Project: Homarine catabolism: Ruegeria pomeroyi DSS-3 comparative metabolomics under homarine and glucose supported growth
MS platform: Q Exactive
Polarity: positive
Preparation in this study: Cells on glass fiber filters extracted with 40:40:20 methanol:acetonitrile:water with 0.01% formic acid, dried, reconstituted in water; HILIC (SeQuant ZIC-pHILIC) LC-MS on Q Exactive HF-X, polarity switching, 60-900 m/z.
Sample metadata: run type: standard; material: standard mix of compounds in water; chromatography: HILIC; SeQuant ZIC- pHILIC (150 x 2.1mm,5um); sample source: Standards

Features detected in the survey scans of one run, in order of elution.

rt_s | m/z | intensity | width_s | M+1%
5 | 144.102 | 2.2e5 | 6 | -
5 | 128.107 | 1.8e5 | 6 | -
5 | 114.075 | 1.5e5 | 6 | -
6 | 68.050 | 2.7e5 | 6 | -
6 | 95.019 | 1.4e5 | 9 | -
7 | 447.348 | 2.1e5 | 7 | -
7 | 138.969 | 1.0e5 | 6 | -
7 | 136.971 | 1.0e5 | 6 | -
8 | 139.050 | 4.6e4 | 12 | -
9 | 224.151 | 4.5e4 | 5 | -
9 | 119.069 | 3.7e4 | 15 | -
10 | 436.342 | 3.9e4 | 27 | -
10 | 118.062 | 2.4e4 | 19 | -
11 | 520.355 | 8.5e4 | 17 | -
11 | 352.260 | 2.7e4 | 20 | -
13 | 89.108 | 6.5e4 | 69 | -
13 | 285.200 | 4.6e4 | 29 | -
13 | 428.276 | 4.2e4 | 28 | -
13 | 138.078 | 2.2e4 | 7 | -
15 | 273.254 | 3.1e4 | 38 | -
15 | 89.080 | 2.1e4 | 32 | -
19 | 296.046 | 5.1e4 | 30 | -
20 | 94.066 | 2.4e5 | 36 | -
21 | 137.082 | 3.6e4 | 12 | -
21 | 358.234 | 2.5e4 | 24 | -
22 | 60.058 | 7.2e4 | 7 | -
22 | 133.064 | 2.8e4 | 23 | -
23 | 136.076 | 1.0e5 | 75 | -
24 | 127.073 | 4.6e4 | 13 | -
24 | 122.060 | 3.8e4 | 37 | -
24 | 708.511 | 2.9e4 | 34 | -
28 | 184.889 | 2.2e4 | 62 | -
31 | 60.082 | 2.3e4 | 24 | -
32 | 127.073 | 4.1e4 | 11 | -
32 | 133.076 | 3.0e4 | 71 | -
33 | 475.297 | 2.5e4 | 68 | -
34 | 91.051 | 1.2e5 | 30 | -
34 | 60.058 | 7.7e4 | 9 | -
35 | 150.091 | 2.4e4 | 80 | -
35 | 105.045 | 5.6e4 | 22 | -
